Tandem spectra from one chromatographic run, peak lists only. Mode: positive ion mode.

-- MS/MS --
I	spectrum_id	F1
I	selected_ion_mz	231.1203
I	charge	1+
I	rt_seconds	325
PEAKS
84.960=0.148
144.998=0.062
168.975=0.080
183.912=0.202
184.970=0.134
187.023=0.059
198.986=0.338
199.024=0.122
199.945=0.073
201.923=0.109
203.018=0.146
217.035=0.268
217.953=0.138
231.122=1.000

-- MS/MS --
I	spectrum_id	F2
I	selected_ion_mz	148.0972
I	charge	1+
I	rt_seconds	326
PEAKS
84.960=1.000
88.076=0.027
93.033=0.011
97.008=0.018
102.970=0.169
106.992=0.019
111.023=0.049
116.986=0.012
120.981=0.048
121.027=0.098
125.003=0.030
134.996=0.014
139.018=0.015
148.094=0.011

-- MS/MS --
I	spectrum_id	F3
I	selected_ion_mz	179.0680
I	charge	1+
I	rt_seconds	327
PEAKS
72.937=0.104
84.960=0.294
90.948=0.220
104.964=0.263
118.943=0.167
119.018=0.225
122.974=0.115
132.956=0.282
136.954=0.193
146.994=0.102
147.018=0.125
150.968=0.211
159.013=0.129
179.064=1.000

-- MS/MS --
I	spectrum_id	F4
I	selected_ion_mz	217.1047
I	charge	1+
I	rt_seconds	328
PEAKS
80.948=0.026
84.960=0.058
154.995=0.046
170.990=0.039
173.006=0.094
185.007=0.211
186.970=0.038
187.019=0.031
189.001=0.137
199.022=0.065
202.965=0.078
203.017=0.726
204.017=0.047
217.105=1.000

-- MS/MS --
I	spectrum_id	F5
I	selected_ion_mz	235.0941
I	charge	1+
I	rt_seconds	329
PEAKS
84.960=0.128
100.991=0.128
163.028=0.345
179.107=0.121
189.042=0.256
190.967=0.323
191.969=0.162
202.973=0.149
203.023=0.246
207.054=0.763
220.982=0.443
221.034=0.175
221.979=0.294
235.094=1.000

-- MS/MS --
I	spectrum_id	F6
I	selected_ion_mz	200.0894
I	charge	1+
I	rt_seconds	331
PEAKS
106.943=0.077
108.959=0.119
136.954=0.031
144.015=0.072
144.998=0.107
153.969=0.041
154.965=0.128
158.017=0.039
159.013=0.283
182.902=0.031
186.023=0.049
186.965=0.046
187.020=0.216
200.089=1.000

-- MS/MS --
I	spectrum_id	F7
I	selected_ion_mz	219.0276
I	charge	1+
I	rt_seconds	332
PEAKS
84.960=0.056
147.033=0.028
154.938=0.026
156.992=0.036
172.950=0.060
172.988=0.045
175.001=0.186
186.998=0.137
190.994=0.174
191.055=0.069
203.143=0.042
204.967=0.030
205.011=1.000
217.206=0.038

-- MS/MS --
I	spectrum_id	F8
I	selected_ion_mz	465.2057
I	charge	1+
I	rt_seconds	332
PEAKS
129.052=0.081
157.047=0.039
170.077=0.017
184.059=0.021
198.073=0.146
253.082=0.016
274.127=0.047
359.040=0.027
359.142=0.476
360.146=0.033
385.146=0.081
415.967=0.016
416.101=0.019
465.205=1.000

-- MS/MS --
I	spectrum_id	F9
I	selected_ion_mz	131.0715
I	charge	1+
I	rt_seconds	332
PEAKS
56.942=0.711
68.982=0.361
72.937=0.472
74.953=0.366
86.953=0.207
86.993=0.322
88.968=0.222
90.948=0.699
102.948=0.263
104.963=1.000
105.004=0.250
118.942=0.370
119.019=0.416
122.974=0.222

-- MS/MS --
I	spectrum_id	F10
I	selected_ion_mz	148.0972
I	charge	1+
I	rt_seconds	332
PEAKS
84.960=1.000
88.076=0.034
97.008=0.017
102.970=0.166
106.992=0.016
111.023=0.045
116.985=0.012
120.981=0.050
121.026=0.021
125.003=0.034
134.996=0.011
139.019=0.012
148.097=0.014

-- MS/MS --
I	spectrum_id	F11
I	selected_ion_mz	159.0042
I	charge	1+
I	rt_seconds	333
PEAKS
88.021=0.158
96.938=0.555
114.948=0.370
115.014=0.814
116.965=0.265
127.034=0.372
129.030=0.776
130.981=0.197
132.959=0.640
132.978=0.137
133.025=0.178
146.973=0.423
146.993=1.000
147.022=0.218

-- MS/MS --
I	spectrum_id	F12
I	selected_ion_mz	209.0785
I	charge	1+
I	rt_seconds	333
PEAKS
84.960=1.000
98.986=0.081
101.986=0.029
102.970=0.159
116.997=0.050
120.982=0.043
144.994=0.156
145.968=0.042
149.012=0.073
163.002=0.400
163.978=0.055
177.008=0.056
181.008=0.055
209.078=0.319

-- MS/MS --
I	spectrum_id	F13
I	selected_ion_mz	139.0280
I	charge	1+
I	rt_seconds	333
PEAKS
74.096=1.000
84.960=0.909
88.953=0.546
93.070=0.035
96.079=0.061
102.970=0.194
106.964=0.118
111.023=0.187
112.966=0.055
114.089=0.160
120.981=0.060
121.042=0.035
124.974=0.041
125.039=0.081

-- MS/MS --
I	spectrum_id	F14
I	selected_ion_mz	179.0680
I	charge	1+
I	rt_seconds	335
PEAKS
72.937=0.143
74.952=0.097
84.960=0.314
90.948=0.245
104.963=0.251
118.943=0.180
119.018=0.234
122.974=0.110
132.956=0.245
136.953=0.174
147.018=0.123
150.968=0.228
159.012=0.129
179.064=1.000

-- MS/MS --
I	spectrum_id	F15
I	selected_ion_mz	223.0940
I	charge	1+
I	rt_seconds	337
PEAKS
84.960=0.219
145.966=0.068
149.023=0.051
149.960=0.048
162.998=0.084
163.028=0.057
163.977=0.083
167.972=0.035
177.964=0.148
190.994=0.047
192.965=0.064
195.977=0.051
208.958=0.073
223.094=1.000

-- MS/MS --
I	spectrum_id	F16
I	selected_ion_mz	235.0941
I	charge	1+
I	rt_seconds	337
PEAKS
84.960=0.050
100.991=0.040
145.017=0.040
163.028=0.091
189.043=0.094
190.968=0.070
191.969=0.050
202.972=0.046
203.023=0.045
207.054=0.249
220.905=0.035
220.981=0.144
221.977=0.083
235.094=1.000

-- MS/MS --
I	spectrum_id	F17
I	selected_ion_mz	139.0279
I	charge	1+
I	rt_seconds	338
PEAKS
74.096=0.887
84.960=1.000
88.953=0.621
93.070=0.035
96.078=0.078
97.008=0.037
97.065=0.044
102.970=0.189
106.963=0.134
111.023=0.175
112.966=0.049
114.089=0.162
120.981=0.059
125.039=0.099

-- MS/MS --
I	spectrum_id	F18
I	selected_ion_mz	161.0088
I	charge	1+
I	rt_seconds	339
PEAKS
96.938=0.464
114.948=0.347
115.015=0.810
116.966=0.304
127.035=0.320
129.031=0.710
130.982=0.165
132.959=0.493
133.025=0.170
146.973=0.322
146.993=0.827
147.021=0.150
159.013=1.000
161.010=0.402

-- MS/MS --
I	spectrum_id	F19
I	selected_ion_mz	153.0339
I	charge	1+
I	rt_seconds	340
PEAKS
70.980=0.015
84.960=1.000
88.953=0.107
93.013=0.012
102.970=0.104
106.963=0.019
111.023=0.061
116.986=0.039
120.981=0.016
121.009=0.012
125.039=0.032
134.996=0.026
139.017=0.018

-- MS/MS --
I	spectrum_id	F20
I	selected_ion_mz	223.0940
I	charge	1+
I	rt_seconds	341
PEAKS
84.959=0.214
105.934=0.050
145.966=0.072
149.022=0.056
149.961=0.073
162.998=0.115
163.028=0.047
163.977=0.084
177.966=0.148
190.994=0.041
191.027=0.039
192.964=0.083
208.959=0.058
223.094=1.000

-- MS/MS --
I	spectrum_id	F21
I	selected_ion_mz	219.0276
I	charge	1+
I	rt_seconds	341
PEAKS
84.959=0.040
147.032=0.025
156.990=0.035
172.950=0.048
172.985=0.036
175.001=0.161
186.999=0.142
189.016=0.032
190.959=0.025
190.995=0.180
191.056=0.075
203.142=0.043
205.011=1.000
206.979=0.025

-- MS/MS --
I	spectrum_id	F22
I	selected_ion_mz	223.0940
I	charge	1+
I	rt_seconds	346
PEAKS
84.960=0.249
90.948=0.036
123.945=0.030
144.991=0.029
145.967=0.063
149.024=0.047
149.962=0.037
162.998=0.103
163.028=0.039
163.978=0.063
177.965=0.120
192.965=0.088
208.961=0.057
223.094=1.000

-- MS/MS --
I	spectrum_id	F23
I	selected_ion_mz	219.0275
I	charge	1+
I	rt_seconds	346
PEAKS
84.960=0.049
147.033=0.040
154.941=0.026
156.991=0.052
172.950=0.048
172.985=0.026
173.014=0.027
175.001=0.169
186.999=0.168
190.994=0.166
191.054=0.056
200.927=0.025
203.142=0.028
205.011=1.000

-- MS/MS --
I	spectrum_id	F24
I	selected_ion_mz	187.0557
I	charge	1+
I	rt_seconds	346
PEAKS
80.945=0.213
88.021=0.094
113.019=0.130
116.966=0.375
130.982=0.201
131.953=0.149
140.940=0.119
141.014=0.341
144.960=0.110
144.997=0.383
146.976=0.090
154.986=0.127
159.984=0.188
172.992=1.000

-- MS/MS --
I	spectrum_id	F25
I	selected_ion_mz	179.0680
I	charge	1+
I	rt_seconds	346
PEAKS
72.937=0.120
84.960=0.322
90.948=0.252
104.963=0.301
118.942=0.145
119.018=0.272
122.974=0.113
132.956=0.281
136.953=0.142
146.995=0.121
147.017=0.109
150.969=0.244
159.013=0.118
179.064=1.000

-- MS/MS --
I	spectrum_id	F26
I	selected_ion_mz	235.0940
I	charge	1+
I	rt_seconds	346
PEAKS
84.959=0.025
119.001=0.021
163.027=0.061
179.106=0.018
189.045=0.048
190.967=0.051
191.968=0.025
202.973=0.026
207.055=0.146
220.907=0.021
220.982=0.083
221.031=0.020
221.979=0.037
235.094=1.000

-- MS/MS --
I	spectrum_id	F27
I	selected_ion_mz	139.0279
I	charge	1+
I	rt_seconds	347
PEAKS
74.096=0.994
84.960=1.000
88.952=0.583
90.952=0.051
93.070=0.046
96.078=0.080
102.970=0.190
106.963=0.121
111.023=0.177
112.965=0.060
114.089=0.153
120.981=0.058
121.041=0.041
125.038=0.094

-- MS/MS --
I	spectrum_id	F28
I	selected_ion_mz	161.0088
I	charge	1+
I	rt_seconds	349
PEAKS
96.938=0.399
114.948=0.305
115.014=0.814
116.966=0.245
127.034=0.301
129.030=0.684
130.981=0.146
132.959=0.461
133.025=0.159
146.973=0.304
146.993=0.736
147.020=0.152
159.013=1.000
161.010=0.336

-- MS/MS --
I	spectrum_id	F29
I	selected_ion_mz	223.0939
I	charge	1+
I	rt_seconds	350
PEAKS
84.960=0.256
90.948=0.042
105.935=0.053
144.993=0.044
145.967=0.082
149.024=0.064
149.961=0.039
162.999=0.088
163.028=0.050
163.977=0.087
177.967=0.152
190.995=0.059
208.956=0.044
223.094=1.000

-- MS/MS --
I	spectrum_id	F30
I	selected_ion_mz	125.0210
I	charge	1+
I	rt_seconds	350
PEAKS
78.997=0.028
79.055=0.022
81.071=0.019
83.049=0.025
88.952=0.060
93.013=0.136
97.007=0.165
97.065=0.040
97.077=0.019
107.086=0.021
111.023=1.000

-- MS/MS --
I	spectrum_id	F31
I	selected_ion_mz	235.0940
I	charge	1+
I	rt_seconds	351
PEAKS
84.960=0.047
119.002=0.052
163.029=0.157
179.107=0.043
189.043=0.112
190.967=0.109
191.970=0.064
202.971=0.054
203.021=0.061
207.055=0.277
217.040=0.041
220.984=0.142
221.977=0.086
235.094=1.000

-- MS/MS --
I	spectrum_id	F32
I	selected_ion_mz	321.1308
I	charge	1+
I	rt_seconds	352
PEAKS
145.017=0.039
163.027=0.105
189.043=0.098
207.054=0.158
218.045=0.037
218.086=0.043
233.070=0.180
251.081=0.118
277.096=0.238
279.919=0.030
292.911=0.049
303.141=0.193
306.908=0.033
321.128=1.000

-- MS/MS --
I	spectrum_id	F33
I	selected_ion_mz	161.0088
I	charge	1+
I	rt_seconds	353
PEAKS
96.938=0.412
114.948=0.309
115.015=0.854
116.966=0.253
127.035=0.287
129.031=0.689
130.982=0.148
132.959=0.455
133.025=0.142
146.973=0.260
146.994=0.771
147.020=0.163
159.013=1.000
161.010=0.299

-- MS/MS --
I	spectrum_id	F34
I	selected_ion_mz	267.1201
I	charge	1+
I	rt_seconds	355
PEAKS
84.959=0.073
123.041=0.062
179.105=0.111
192.914=0.048
204.985=0.029
209.078=0.191
220.840=0.030
220.905=0.056
222.992=0.053
235.013=0.077
249.113=0.039
253.004=0.050
267.122=1.000

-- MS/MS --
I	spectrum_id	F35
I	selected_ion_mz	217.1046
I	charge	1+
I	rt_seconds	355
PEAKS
80.947=0.029
84.959=0.062
129.070=0.035
154.994=0.058
170.989=0.045
173.006=0.139
174.987=0.033
185.006=0.257
186.968=0.044
189.002=0.183
199.021=0.085
202.963=0.102
203.016=0.779
217.103=1.000

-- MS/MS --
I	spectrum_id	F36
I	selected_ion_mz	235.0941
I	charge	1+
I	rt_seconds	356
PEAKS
84.960=0.076
155.059=0.061
163.028=0.180
179.107=0.064
189.043=0.162
190.966=0.103
191.970=0.060
202.972=0.080
203.023=0.067
207.055=0.387
217.039=0.077
220.980=0.201
221.979=0.140
235.095=1.000

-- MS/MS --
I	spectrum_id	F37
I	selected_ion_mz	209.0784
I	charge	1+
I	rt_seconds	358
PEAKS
84.960=1.000
98.987=0.080
102.970=0.158
116.999=0.046
120.980=0.045
131.002=0.028
144.994=0.162
145.966=0.036
149.012=0.052
163.002=0.384
163.977=0.034
177.009=0.043
181.009=0.049
209.078=0.301

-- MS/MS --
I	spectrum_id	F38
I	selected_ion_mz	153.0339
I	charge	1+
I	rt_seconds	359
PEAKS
70.980=0.017
84.960=1.000
88.953=0.131
93.013=0.013
102.970=0.105
104.948=0.012
106.963=0.023
111.023=0.072
116.986=0.039
120.981=0.020
121.009=0.011
125.039=0.037
134.997=0.026
139.017=0.021

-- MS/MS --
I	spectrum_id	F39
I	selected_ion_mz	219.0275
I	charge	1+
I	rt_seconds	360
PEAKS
84.960=0.045
156.991=0.044
172.951=0.050
172.986=0.032
173.014=0.027
175.001=0.179
186.999=0.136
189.016=0.025
190.995=0.184
191.060=0.050
203.143=0.040
205.011=1.000
205.055=0.025
206.013=0.034

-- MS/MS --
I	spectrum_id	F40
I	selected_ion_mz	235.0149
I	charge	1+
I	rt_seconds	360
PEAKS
84.959=0.200
145.015=0.178
163.027=0.442
172.956=0.190
179.105=0.175
189.044=0.421
190.968=0.356
191.968=0.154
202.967=0.187
203.020=0.149
207.054=1.000
217.039=0.478
220.980=0.565
221.977=0.208

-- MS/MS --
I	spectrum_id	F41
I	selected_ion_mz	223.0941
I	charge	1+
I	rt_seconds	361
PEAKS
84.959=0.337
105.935=0.073
144.992=0.061
145.966=0.099
149.024=0.104
162.998=0.149
163.029=0.071
163.978=0.146
177.964=0.186
177.998=0.067
190.995=0.068
192.964=0.103
208.958=0.079
223.093=1.000

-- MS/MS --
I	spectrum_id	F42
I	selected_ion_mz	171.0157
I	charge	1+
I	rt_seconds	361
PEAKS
72.044=0.049
78.950=0.044
88.952=0.293
89.071=0.098
106.963=0.052
112.966=0.090
114.971=0.104
115.970=0.047
128.986=0.124
129.986=0.060
143.002=0.072
155.002=0.061
157.018=1.000
158.017=0.497

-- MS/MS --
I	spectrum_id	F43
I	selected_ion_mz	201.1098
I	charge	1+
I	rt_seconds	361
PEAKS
106.944=0.055
108.959=0.085
130.981=0.015
132.903=0.022
136.954=0.016
144.013=0.045
144.997=0.068
145.049=0.040
154.965=0.098
159.013=0.185
172.949=0.016
186.962=0.015
187.019=0.161
201.109=1.000

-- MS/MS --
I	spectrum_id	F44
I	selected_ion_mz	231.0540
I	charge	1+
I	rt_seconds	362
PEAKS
84.959=0.058
144.999=0.023
168.974=0.030
181.017=0.081
183.912=0.056
184.972=0.066
187.022=0.028
198.985=0.162
199.027=0.399
199.093=0.024
201.924=0.037
203.020=0.086
217.038=1.000
217.952=0.034

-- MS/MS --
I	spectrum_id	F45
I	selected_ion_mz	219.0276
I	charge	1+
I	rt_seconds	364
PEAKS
84.960=0.058
156.992=0.038
172.951=0.041
172.984=0.025
173.014=0.027
175.001=0.176
186.999=0.144
189.018=0.032
190.995=0.170
191.056=0.054
203.145=0.028
205.012=1.000
205.056=0.024
206.980=0.025

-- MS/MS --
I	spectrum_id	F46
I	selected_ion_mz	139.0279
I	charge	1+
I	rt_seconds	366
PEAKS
74.096=1.000
84.960=0.758
88.952=0.565
90.952=0.040
96.078=0.090
97.006=0.036
97.065=0.049
102.970=0.187
106.963=0.114
111.023=0.182
112.964=0.033
114.089=0.208
120.981=0.055
125.039=0.140

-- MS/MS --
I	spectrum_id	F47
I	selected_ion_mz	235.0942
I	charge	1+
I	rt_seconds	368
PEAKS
84.960=0.161
119.001=0.102
145.017=0.102
163.027=0.310
172.959=0.114
179.107=0.103
189.043=0.297
190.967=0.214
191.968=0.143
202.973=0.135
207.054=0.782
220.979=0.375
221.978=0.192
235.094=1.000

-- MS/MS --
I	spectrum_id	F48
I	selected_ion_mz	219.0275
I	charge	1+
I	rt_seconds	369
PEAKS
84.960=0.035
154.943=0.024
156.992=0.039
172.951=0.048
172.985=0.024
173.015=0.026
175.001=0.172
186.966=0.024
186.999=0.144
189.017=0.025
190.995=0.185
191.060=0.045
203.144=0.042
205.012=1.000

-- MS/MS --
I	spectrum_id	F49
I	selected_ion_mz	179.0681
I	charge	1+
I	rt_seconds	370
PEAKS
72.937=0.263
84.960=1.000
90.947=0.570
104.964=0.590
118.942=0.290
119.018=0.621
122.974=0.211
132.956=0.641
132.998=0.292
136.953=0.426
146.994=0.221
147.017=0.281
150.968=0.473
159.013=0.296

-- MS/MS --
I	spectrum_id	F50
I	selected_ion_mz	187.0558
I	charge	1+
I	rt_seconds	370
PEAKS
80.945=0.242
88.021=0.109
108.960=0.110
113.019=0.229
116.966=0.341
130.982=0.193
131.954=0.146
140.940=0.147
141.014=0.458
144.961=0.113
144.997=0.387
154.982=0.105
159.984=0.184
172.992=1.000

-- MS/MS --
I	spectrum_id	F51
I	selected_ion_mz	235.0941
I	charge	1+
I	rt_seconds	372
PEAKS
84.960=0.149
100.991=0.135
155.058=0.109
163.028=0.347
179.107=0.130
189.044=0.310
190.967=0.217
191.968=0.133
203.062=0.121
207.054=0.756
216.878=0.114
220.983=0.320
221.981=0.196
235.096=1.000

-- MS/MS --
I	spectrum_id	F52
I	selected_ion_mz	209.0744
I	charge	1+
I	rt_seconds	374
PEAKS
84.960=0.382
98.986=0.028
102.970=0.058
116.999=0.016
144.994=0.061
149.012=0.016
162.999=0.132
163.032=0.063
165.048=0.424
166.051=0.018
177.009=0.017
181.010=0.018
191.064=0.027
209.074=1.000

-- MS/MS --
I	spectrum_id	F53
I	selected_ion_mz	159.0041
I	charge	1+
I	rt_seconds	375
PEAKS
96.938=0.413
113.019=0.141
114.948=0.318
115.015=1.000
116.966=0.217
127.035=0.423
129.030=0.918
130.981=0.155
132.959=0.491
132.978=0.130
133.025=0.192
146.973=0.276
146.994=0.770
147.020=0.166

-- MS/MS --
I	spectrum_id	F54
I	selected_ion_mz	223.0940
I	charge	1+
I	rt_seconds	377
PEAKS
84.959=0.480
102.970=0.074
145.967=0.173
149.024=0.116
149.962=0.089
162.997=0.189
163.029=0.098
163.978=0.173
177.965=0.263
191.982=0.076
192.965=0.092
195.978=0.093
208.956=0.133
223.093=1.000

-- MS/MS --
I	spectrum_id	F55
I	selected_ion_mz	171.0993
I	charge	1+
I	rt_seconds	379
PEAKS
72.045=0.047
78.950=0.054
88.952=0.281
89.071=0.075
112.966=0.099
114.971=0.071
115.970=0.046
128.986=0.110
129.986=0.067
143.002=0.071
155.002=0.057
157.018=1.000
158.017=0.618
171.099=0.282

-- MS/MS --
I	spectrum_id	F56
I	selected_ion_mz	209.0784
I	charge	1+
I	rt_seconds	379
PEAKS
84.960=1.000
98.986=0.085
102.970=0.141
116.999=0.045
120.981=0.037
135.006=0.025
144.994=0.163
145.967=0.027
149.012=0.047
163.002=0.383
163.977=0.039
177.008=0.051
181.010=0.050
209.078=0.870

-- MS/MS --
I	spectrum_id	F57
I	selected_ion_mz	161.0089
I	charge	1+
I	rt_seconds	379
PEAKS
96.938=0.407
113.019=0.156
114.948=0.269
115.015=1.000
116.966=0.214
127.035=0.345
129.030=0.803
132.959=0.464
133.025=0.185
146.973=0.281
146.994=0.753
147.020=0.153
159.013=0.909
161.010=0.302

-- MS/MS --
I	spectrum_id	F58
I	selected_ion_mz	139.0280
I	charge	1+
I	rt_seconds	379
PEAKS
74.096=1.000
77.005=0.034
84.960=0.753
88.952=0.596
90.952=0.055
96.078=0.067
97.008=0.033
102.971=0.158
106.963=0.111
111.023=0.194
114.089=0.191
120.980=0.038
121.040=0.054
125.040=0.136

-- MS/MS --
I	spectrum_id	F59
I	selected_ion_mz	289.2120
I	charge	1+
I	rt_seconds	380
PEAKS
84.959=0.093
90.977=0.230
199.064=0.052
216.915=0.054
220.935=0.125
224.920=0.058
228.159=1.000
229.162=0.054
242.929=0.452
243.052=0.174
243.930=0.049
260.938=0.140
261.066=0.054
289.212=0.228

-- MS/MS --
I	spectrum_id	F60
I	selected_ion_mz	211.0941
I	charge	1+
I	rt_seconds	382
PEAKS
80.948=0.083
84.959=0.136
104.964=0.076
123.042=0.360
132.903=0.080
132.958=0.132
150.969=0.163
153.051=0.114
164.949=0.056
179.028=0.148
179.065=0.055
193.082=0.078
196.997=0.074
211.093=1.000

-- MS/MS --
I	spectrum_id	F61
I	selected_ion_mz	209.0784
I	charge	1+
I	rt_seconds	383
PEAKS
84.960=1.000
98.987=0.089
102.970=0.150
116.999=0.052
120.981=0.027
131.002=0.026
144.994=0.161
145.966=0.031
149.012=0.043
163.002=0.359
163.977=0.032
177.008=0.044
181.011=0.055
209.078=0.210

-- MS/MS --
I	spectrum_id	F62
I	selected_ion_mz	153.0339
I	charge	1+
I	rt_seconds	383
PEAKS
70.980=0.022
84.960=1.000
88.952=0.156
93.013=0.018
102.970=0.104
106.963=0.029
111.023=0.079
116.986=0.041
120.981=0.017
121.009=0.016
125.039=0.039
125.060=0.021
134.997=0.023
139.017=0.024

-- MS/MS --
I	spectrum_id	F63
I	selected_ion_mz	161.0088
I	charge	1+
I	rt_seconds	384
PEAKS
96.938=0.462
114.949=0.334
115.015=1.000
116.966=0.227
127.035=0.411
129.030=0.866
130.981=0.143
132.959=0.447
133.025=0.193
146.973=0.275
146.994=0.753
147.020=0.155
159.013=0.921
161.010=0.270

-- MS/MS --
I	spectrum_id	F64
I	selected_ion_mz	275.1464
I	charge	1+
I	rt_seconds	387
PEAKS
84.960=0.088
182.907=0.031
200.921=0.057
203.143=0.053
214.932=0.032
216.917=0.051
218.933=0.029
224.922=0.051
232.932=0.050
234.926=0.032
242.928=0.435
243.934=0.047
260.943=0.133
275.150=1.000

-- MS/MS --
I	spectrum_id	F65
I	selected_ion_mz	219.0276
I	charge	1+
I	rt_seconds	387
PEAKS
84.960=0.062
130.095=0.031
154.941=0.026
156.992=0.035
172.950=0.044
172.986=0.028
175.001=0.160
176.977=0.024
186.999=0.146
189.018=0.027
190.995=0.176
191.060=0.045
203.144=0.037
205.012=1.000

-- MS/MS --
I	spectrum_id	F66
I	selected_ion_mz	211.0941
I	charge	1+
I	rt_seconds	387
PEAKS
80.948=0.083
84.960=0.147
104.964=0.130
118.943=0.074
123.042=0.460
132.903=0.121
132.958=0.130
136.953=0.069
137.060=0.096
150.969=0.201
164.948=0.078
179.028=0.136
196.999=0.092
211.093=1.000

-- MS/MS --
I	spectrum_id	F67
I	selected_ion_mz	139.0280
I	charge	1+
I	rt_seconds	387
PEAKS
73.981=0.026
74.096=1.000
84.960=0.618
88.952=0.542
90.953=0.029
96.078=0.035
97.064=0.035
102.970=0.109
106.963=0.110
111.023=0.188
112.966=0.038
114.089=0.188
120.980=0.043
125.038=0.102

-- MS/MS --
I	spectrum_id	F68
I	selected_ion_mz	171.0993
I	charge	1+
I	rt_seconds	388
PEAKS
78.949=0.057
88.953=0.313
89.071=0.094
112.966=0.100
114.971=0.083
128.987=0.119
129.985=0.072
143.002=0.073
144.001=0.051
155.002=0.065
156.000=0.048
157.018=1.000
158.017=0.620
171.099=0.609

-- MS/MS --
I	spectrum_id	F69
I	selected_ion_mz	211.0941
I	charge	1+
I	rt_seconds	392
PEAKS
80.948=0.093
84.960=0.177
88.968=0.062
104.964=0.139
118.943=0.063
123.041=0.455
132.903=0.097
132.958=0.174
150.969=0.231
164.949=0.130
179.028=0.097
179.070=0.070
196.997=0.121
211.093=1.000

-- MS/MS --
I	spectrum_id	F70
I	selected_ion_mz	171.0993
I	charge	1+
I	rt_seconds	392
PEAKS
72.044=0.013
78.950=0.017
88.952=0.060
89.071=0.013
96.960=0.011
112.966=0.015
114.971=0.011
128.986=0.011
155.001=0.013
157.017=0.212
158.017=0.119
171.099=1.000

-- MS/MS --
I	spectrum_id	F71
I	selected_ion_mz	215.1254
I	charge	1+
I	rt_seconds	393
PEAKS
74.096=0.046
84.959=0.062
132.903=0.147
142.003=0.033
157.027=0.054
159.031=0.025
176.939=0.025
182.903=0.177
186.933=0.044
187.024=0.048
200.949=0.032
200.987=0.035
201.041=0.049
215.126=1.000

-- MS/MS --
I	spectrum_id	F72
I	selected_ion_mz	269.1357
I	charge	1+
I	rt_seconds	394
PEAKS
84.959=0.166
123.042=0.567
138.064=0.043
181.083=1.000
191.038=0.043
210.898=0.039
219.029=0.062
222.901=0.085
222.975=0.097
228.909=0.050
237.044=0.112
240.911=0.130
254.923=0.056
255.057=0.041

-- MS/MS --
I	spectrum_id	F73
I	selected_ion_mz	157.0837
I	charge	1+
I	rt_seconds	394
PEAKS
69.045=0.107
74.931=0.145
88.953=1.000
92.901=0.134
92.950=0.708
97.065=0.098
106.963=0.190
110.960=0.136
114.971=0.084
128.987=0.104
139.076=0.084
142.937=0.163
143.002=0.086
143.023=0.144

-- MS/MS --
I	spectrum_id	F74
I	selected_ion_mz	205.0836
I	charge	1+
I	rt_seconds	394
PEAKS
84.960=0.110
96.963=0.065
127.956=0.076
145.967=0.223
158.965=0.081
159.946=0.067
163.003=0.119
163.977=0.167
172.984=0.108
176.979=0.093
177.956=0.383
190.996=1.000
191.970=0.287
205.083=0.587

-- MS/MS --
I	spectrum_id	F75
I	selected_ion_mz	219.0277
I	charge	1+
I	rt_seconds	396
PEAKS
84.960=0.048
156.992=0.044
172.951=0.037
172.986=0.034
175.001=0.161
187.000=0.156
190.994=0.179
191.060=0.034
200.926=0.026
203.145=0.032
204.967=0.027
205.011=1.000
206.011=0.029
219.025=0.104

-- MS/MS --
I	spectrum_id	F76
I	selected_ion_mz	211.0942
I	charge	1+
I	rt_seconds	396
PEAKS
84.959=0.146
104.963=0.112
118.941=0.067
123.042=0.287
132.902=0.089
132.957=0.137
136.049=0.102
150.969=0.236
164.947=0.083
179.028=0.165
179.066=0.078
193.085=0.064
196.998=0.112
211.093=1.000

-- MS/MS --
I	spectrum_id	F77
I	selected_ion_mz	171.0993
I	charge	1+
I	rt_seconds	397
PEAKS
72.044=0.046
78.950=0.055
88.953=0.305
89.071=0.097
112.966=0.103
114.971=0.090
115.970=0.053
128.986=0.123
129.986=0.080
143.002=0.061
155.002=0.070
157.018=1.000
158.017=0.630
171.099=0.273

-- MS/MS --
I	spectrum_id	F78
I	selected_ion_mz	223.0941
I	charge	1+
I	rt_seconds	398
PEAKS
84.960=0.382
105.934=0.082
145.967=0.170
149.024=0.108
162.998=0.200
163.031=0.156
163.976=0.184
164.039=0.227
177.049=0.488
177.966=0.275
191.025=0.101
205.043=0.674
205.084=0.205
223.095=1.000

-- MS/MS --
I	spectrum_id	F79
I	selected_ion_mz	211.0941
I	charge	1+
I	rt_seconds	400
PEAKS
80.948=0.065
84.960=0.108
104.964=0.097
123.042=0.216
132.902=0.088
132.961=0.075
137.058=0.060
150.970=0.156
151.075=0.069
152.042=0.058
164.949=0.076
179.028=0.098
196.997=0.084
211.093=1.000

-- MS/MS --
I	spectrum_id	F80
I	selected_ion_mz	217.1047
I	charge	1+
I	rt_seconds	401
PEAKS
84.959=0.046
154.995=0.034
170.990=0.062
173.005=0.125
174.930=0.027
185.006=0.241
186.968=0.034
187.020=0.043
189.000=0.166
199.020=0.054
202.963=0.107
203.016=0.771
204.016=0.031
217.104=1.000

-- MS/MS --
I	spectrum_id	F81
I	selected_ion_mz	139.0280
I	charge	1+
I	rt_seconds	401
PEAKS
74.096=1.000
74.932=0.032
84.960=0.569
88.953=0.580
90.953=0.034
96.078=0.075
97.065=0.037
102.971=0.128
106.963=0.110
111.024=0.152
114.089=0.189
120.981=0.045
121.040=0.060
125.039=0.125

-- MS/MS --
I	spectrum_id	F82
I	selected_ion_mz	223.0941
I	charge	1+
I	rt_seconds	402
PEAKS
84.959=0.382
145.967=0.120
149.023=0.079
149.962=0.090
162.998=0.189
163.030=0.073
163.977=0.143
177.965=0.257
191.027=0.078
192.963=0.072
195.976=0.064
205.085=0.155
208.957=0.111
223.093=1.000

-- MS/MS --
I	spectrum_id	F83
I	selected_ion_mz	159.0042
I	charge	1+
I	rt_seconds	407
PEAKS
80.945=0.097
96.938=0.368
113.019=0.132
114.948=0.272
115.015=1.000
116.966=0.230
127.034=0.398
129.030=0.837
130.982=0.118
132.959=0.429
133.025=0.171
146.973=0.286
146.993=0.657
147.018=0.144

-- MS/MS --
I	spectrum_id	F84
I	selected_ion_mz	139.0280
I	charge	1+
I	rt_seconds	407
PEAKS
74.096=1.000
84.960=0.523
88.953=0.466
90.953=0.043
93.014=0.026
96.079=0.061
97.065=0.037
102.970=0.111
106.964=0.087
111.024=0.150
112.965=0.032
114.089=0.208
120.981=0.028
125.039=0.117

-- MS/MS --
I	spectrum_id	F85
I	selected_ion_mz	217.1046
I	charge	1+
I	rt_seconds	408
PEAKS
84.959=0.057
120.081=0.233
154.995=0.034
160.915=0.032
170.988=0.054
173.006=0.120
185.006=0.271
187.019=0.043
189.001=0.180
199.019=0.070
202.962=0.097
203.016=0.829
204.015=0.045
217.102=1.000

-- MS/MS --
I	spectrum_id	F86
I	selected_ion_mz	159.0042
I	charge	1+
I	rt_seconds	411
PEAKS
80.945=0.091
96.938=0.351
113.019=0.130
114.948=0.221
115.015=1.000
116.966=0.205
127.035=0.418
129.030=0.930
130.982=0.127
132.959=0.441
133.025=0.188
146.973=0.202
146.994=0.588
147.021=0.147

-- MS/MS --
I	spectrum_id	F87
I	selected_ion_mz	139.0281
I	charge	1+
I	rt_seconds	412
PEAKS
74.096=1.000
84.960=0.553
88.952=0.546
90.952=0.050
93.069=0.034
96.078=0.072
102.970=0.111
106.963=0.094
111.023=0.196
114.089=0.200
120.980=0.050
121.040=0.051
124.974=0.030
125.039=0.172

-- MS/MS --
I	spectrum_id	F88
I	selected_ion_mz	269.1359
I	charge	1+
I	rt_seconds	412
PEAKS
84.960=0.095
123.042=0.445
138.066=0.036
143.119=0.079
181.083=0.722
195.101=0.059
210.899=0.036
211.093=0.036
222.902=0.046
222.977=0.080
228.909=0.051
237.113=0.063
240.911=0.095
269.138=1.000

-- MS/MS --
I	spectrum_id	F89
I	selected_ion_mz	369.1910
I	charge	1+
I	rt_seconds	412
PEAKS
149.112=0.186
173.102=0.048
174.107=1.000
175.111=0.058
176.124=0.137
188.124=0.079
193.928=0.051
199.210=0.055
202.103=0.452
220.113=0.801
221.116=0.083
325.202=0.055
336.042=0.051
369.193=0.326

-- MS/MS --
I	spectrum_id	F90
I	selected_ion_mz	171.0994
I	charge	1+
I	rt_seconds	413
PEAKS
72.045=0.049
78.950=0.058
88.953=0.265
89.071=0.090
112.966=0.104
114.971=0.090
115.971=0.047
128.987=0.113
129.986=0.067
143.003=0.071
155.002=0.071
157.018=1.000
158.017=0.611
171.100=0.138

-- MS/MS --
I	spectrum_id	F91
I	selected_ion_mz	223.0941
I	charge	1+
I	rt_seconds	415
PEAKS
84.960=0.385
102.970=0.080
145.967=0.137
149.022=0.080
149.961=0.103
162.996=0.175
163.030=0.091
163.977=0.155
177.965=0.240
191.025=0.103
195.977=0.085
205.084=0.113
208.957=0.076
223.093=1.000

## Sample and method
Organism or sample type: Mus musculus
MS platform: Q Exactive HF
Study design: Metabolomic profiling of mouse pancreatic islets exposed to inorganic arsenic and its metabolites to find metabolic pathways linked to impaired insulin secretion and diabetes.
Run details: material: pancreatic islets
Study: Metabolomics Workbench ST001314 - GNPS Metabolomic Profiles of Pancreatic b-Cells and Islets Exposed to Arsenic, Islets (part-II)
